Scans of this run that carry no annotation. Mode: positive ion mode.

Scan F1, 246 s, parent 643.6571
m/e,Int. [%]
173.1294,100
201.1248,38
110.0716,16
201.0881,13
322.1899,11
86.0968,10
252.1116,9
337.1993,9
272.1610,8
175.1207,7
174.1325,7
173.0936,7
580.2711,6
365.1945,6
451.2337,6
251.1527,4
195.0886,4
565.2747,4
223.1564,4
305.1638,4
202.1272,3
401.2033,3
120.0813,3
167.0940,3
102.0551,3
224.1164,3
480.2234,3
537.2844,3

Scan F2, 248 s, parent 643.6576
m/e,Int. [%]
173.1298,100
201.1243,38
110.0716,17
322.1899,13
174.1322,12
86.0970,12
252.1112,11
201.0891,10
175.1204,9
272.1644,8
173.0958,7
580.2735,7
365.1968,6
305.1619,6
167.0931,6
337.2012,5
120.0817,5
537.2836,5
102.0550,5
451.2347,4
223.1545,4
251.1488,4
195.0910,4
128.1071,4
224.1171,4
178.1368,4
401.2050,3
234.1014,3

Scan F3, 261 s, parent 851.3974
m/e,Int. [%]
344.1835,100
585.2643,68
471.1869,63
215.1404,56
187.1442,52
457.2660,28
585.7667,26
682.2797,24
345.1861,22
212.1049,19
813.3198,18
785.3940,17
343.1456,15
104.0543,14
586.2671,13
472.1829,12
683.2888,11
213.0928,11
454.1596,10
243.1360,10
216.1406,10
270.1141,9
86.0944,9
385.1315,8
524.2867,7
737.3212,7
356.1617,7
453.1740,7

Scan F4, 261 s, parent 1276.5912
m/e,Int. [%]
344.1844,100
1169.5242,50
471.1842,49
1048.4670,40
1276.5936,36
215.1410,33
457.2680,26
1047.9595,24
1170.5258,23
345.1832,18
187.1470,17
175.1208,17
472.1856,17
1171.5486,14
1048.9647,14
1049.4628,12
926.4049,10
927.4320,8
458.2671,8
928.4241,7
274.1860,7
429.2716,7
1105.4927,7
473.1841,7
785.3857,7
269.1259,6
1105.0085,6
584.2693,6

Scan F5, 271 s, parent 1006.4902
m/e,Int. [%]
1006.4904,100
263.1408,68
808.8765,68
809.3837,67
731.8415,28
809.8798,28
395.2298,26
367.2361,24
732.3403,21
155.0812,17
464.2159,16
677.8113,14
110.0716,14
86.0967,13
563.2804,12
810.3763,12
400.1983,11
310.1407,8
732.8426,8
874.9161,8
70.0663,8
875.4261,8
678.3159,7
792.3430,7
549.3000,6
396.2341,6
264.1444,6
655.2759,6

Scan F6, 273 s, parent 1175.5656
m/e,Int. [%]
445.2306,100
340.1881,39
516.2698,34
183.1489,26
211.1460,23
446.2321,20
383.2267,14
427.2164,14
235.0941,13
341.1920,13
411.2329,11
270.1432,8
217.0845,8
517.2756,7
469.2269,7
597.2935,6
518.2758,6
401.2371,6
373.1947,6
215.1366,6
356.1951,5
187.1471,5
428.2249,5
869.4655,5
741.3610,5
854.3723,5
760.3892,5
629.3457,4

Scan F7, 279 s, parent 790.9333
m/e,Int. [%]
159.1138,100
187.1083,47
86.0951,33
129.1034,30
685.4637,20
160.1158,18
300.1924,17
230.1531,16
186.0873,15
299.1730,15
120.0797,15
188.1412,14
313.1151,11
756.4903,10
339.2387,10
475.3303,9
360.1372,9
231.0999,9
598.3618,8
686.4661,8
171.1148,8
114.0914,8
359.1188,8
554.3535,7
383.2658,7
339.1680,7
201.1229,7
374.2423,7

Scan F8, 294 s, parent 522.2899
m/e,Int. [%]
424.3221,100
522.2894,49
442.3310,30
425.3270,29
443.3366,9
253.1971,3
426.3317,3
157.1010,2
147.1166,2
424.2574,2
154.1230,2
284.1270,2
444.3462,2
442.2639,1
136.0786,1
427.3264,1
254.1987,1

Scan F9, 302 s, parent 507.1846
m/e,Int. [%]
443.1412,100
425.1302,35
136.9214,31
154.9306,21
172.9432,21
444.1450,17
407.1187,16
213.9705,13
461.1493,13
345.1763,12
177.9498,12
363.1840,12
195.9593,12
190.9531,11
343.1383,10
426.1351,8
113.9631,7
158.9020,7
231.9821,6
445.1423,6
465.1198,5
131.9722,5
408.1214,4
328.1744,4
327.1674,4
253.1949,4
462.1545,4
194.9268,3

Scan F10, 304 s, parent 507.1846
m/e,Int. [%]
443.1430,100
136.9210,29
425.1323,23
444.1450,22
154.9340,22
407.1216,22
195.9591,18
190.9555,15
213.9721,14
363.1863,14
445.1426,12
172.9440,11
345.1762,10
343.1337,9
177.9494,8
461.1522,8
426.1364,7
158.9048,7
465.1250,6
408.1228,6
253.1963,6
113.9655,4
327.1728,4
231.9821,4
309.1546,4
214.9636,4
346.1791,4
446.1491,4

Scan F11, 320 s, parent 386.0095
m/e,Int. [%]
288.0400,100
290.0352,36
287.0321,25
286.0248,24
289.0385,18
252.0647,17
184.0799,15
253.0718,15
260.0092,13
268.0348,8
183.0667,8
230.1189,8
229.1090,7
218.0384,7
219.0340,7
240.0073,7
231.1291,7
217.0274,6
367.9980,5
248.0260,5
195.0458,5
236.0097,5

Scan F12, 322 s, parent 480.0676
m/e,Int. [%]
304.0358,100
306.0332,31
305.0390,15
307.0365,4

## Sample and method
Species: Homo sapiens
Mass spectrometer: maXis
Study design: Human plasma from a cohort with HIV, AIDS and depression, plus healthy participants, was profiled to test a low-biomass untargeted metabolomics protocol. Groups are defined by health status, and extraction blanks are included.
Method: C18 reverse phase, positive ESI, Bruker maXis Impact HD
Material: blood plasma
Clinical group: AIDS
Extract: ethanol-water (9:1)
Study: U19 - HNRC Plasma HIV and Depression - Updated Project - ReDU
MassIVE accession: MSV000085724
